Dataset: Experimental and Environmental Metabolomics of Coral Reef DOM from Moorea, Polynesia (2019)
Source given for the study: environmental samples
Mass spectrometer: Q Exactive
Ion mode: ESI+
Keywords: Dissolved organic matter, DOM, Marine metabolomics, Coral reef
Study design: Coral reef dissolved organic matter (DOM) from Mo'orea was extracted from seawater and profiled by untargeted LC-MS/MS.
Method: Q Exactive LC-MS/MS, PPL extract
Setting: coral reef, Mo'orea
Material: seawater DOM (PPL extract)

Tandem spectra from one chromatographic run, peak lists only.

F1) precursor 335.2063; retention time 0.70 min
<pre>
- 80.948,4
- 128.143,100
- 172.170,3
- 303.140,5
- 317.114,5
- 317.151,4
- 335.203,21
</pre>

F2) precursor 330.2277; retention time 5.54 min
<pre>
- 99.044,100
- 109.065,88
- 153.091,71
- 167.107,90
- 183.102,55
- 249.150,71
- 267.163,66
- 277.144,73
- 277.180,59
- 295.155,99
</pre>

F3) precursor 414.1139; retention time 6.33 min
<pre>
- 95.049,60
- 99.044,75
- 107.086,62
- 109.065,62
- 109.101,100
- 224.977,74
- 233.154,90
- 361.067,69
- 361.165,69
- 379.177,78
</pre>

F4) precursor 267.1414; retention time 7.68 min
<pre>
- 93.070,43
- 107.086,40
- 133.101,45
- 179.107,77
- 193.069,44
- 197.117,45
- 200.156,49
- 207.084,44
- 249.131,64
- 267.139,100
</pre>

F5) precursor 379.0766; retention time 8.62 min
<pre>
- 105.070,98
- 107.086,100
- 119.086,84
- 121.101,72
- 133.101,82
- 137.096,89
- 145.101,69
- 157.101,92
- 175.112,74
- 233.154,67
</pre>

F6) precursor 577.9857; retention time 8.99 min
<pre>
- 88.022,18
- 116.053,37
- 148.025,42
- 342.995,4
- 415.041,4
- 418.941,7
- 425.035,4
- 461.039,3
- 490.014,100
- 524.982,28
</pre>

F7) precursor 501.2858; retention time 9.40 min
<pre>
- 163.058,8
- 177.073,6
- 179.089,7
- 191.089,13
- 200.156,14
- 204.097,4
- 205.105,16
- 233.136,5
- 251.146,100
</pre>

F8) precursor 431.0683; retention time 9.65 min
<pre>
- 81.070,5
- 91.057,87
- 93.037,4
- 93.070,4
- 95.049,4
- 95.086,5
- 107.086,5
- 145.101,4
- 344.977,100
- 415.037,24
</pre>

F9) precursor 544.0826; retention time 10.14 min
<pre>
- 91.058,100
- 107.086,4
- 109.101,6
- 199.133,11
- 235.170,5
- 417.017,4
- 418.996,7
- 475.004,40
- 491.037,39
- 493.015,5
</pre>

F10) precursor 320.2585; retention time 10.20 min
<pre>
- 128.143,5
- 130.159,44
- 175.075,9
- 191.107,100
- 320.259,99
</pre>

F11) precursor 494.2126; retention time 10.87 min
<pre>
- 85.065,74
- 93.070,63
- 95.086,81
- 107.086,100
- 119.086,71
- 121.101,66
- 133.101,63
- 149.096,69
- 161.133,64
- 163.075,65
</pre>

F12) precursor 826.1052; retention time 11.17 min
<pre>
- 91.057,100
- 149.045,42
- 167.056,80
- 299.062,33
- 344.977,35
- 359.029,31
- 418.995,40
- 534.971,37
- 668.957,70
- 757.026,26
</pre>

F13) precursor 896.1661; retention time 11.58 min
<pre>
- 91.057,100
- 149.045,56
- 167.056,81
- 225.043,25
- 239.095,58
- 299.062,42
- 344.977,30
- 415.037,23
- 418.996,86
- 534.971,31
</pre>

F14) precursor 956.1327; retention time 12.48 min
<pre>
- 91.057,64
- 149.045,8
- 167.056,23
- 344.977,38
- 400.984,12
- 415.037,26
- 418.996,100
- 475.003,6
- 489.056,34
- 491.036,6
</pre>

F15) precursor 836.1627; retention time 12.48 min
<pre>
- 91.057,100
- 149.045,36
- 167.056,60
- 239.095,28
- 299.062,28
- 359.029,51
- 418.996,88
- 445.084,80
- 489.058,24
- 594.937,23
</pre>

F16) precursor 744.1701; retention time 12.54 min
<pre>
- 91.058,74
- 149.045,43
- 167.056,68
- 221.085,28
- 239.095,71
- 299.062,100
- 355.070,27
- 418.996,99
- 489.057,42
- 534.970,27
</pre>

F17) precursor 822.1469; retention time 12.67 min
<pre>
- 91.057,100
- 149.045,43
- 167.056,81
- 225.043,19
- 239.095,45
- 299.062,39
- 344.977,20
- 418.996,21
- 460.952,28
- 594.938,23
</pre>

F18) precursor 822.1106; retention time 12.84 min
<pre>
- 91.057,100
- 149.045,49
- 167.056,95
- 239.095,25
- 299.062,41
- 344.977,36
- 418.996,29
- 534.971,34
- 668.957,60
- 757.029,27
</pre>

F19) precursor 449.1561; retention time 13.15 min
<pre>
- 338.803,10
- 363.070,6
- 381.083,20
- 383.098,50
- 385.114,14
- 403.124,100
- 408.131,10
- 421.135,98
- 426.140,77
- 444.151,19
</pre>
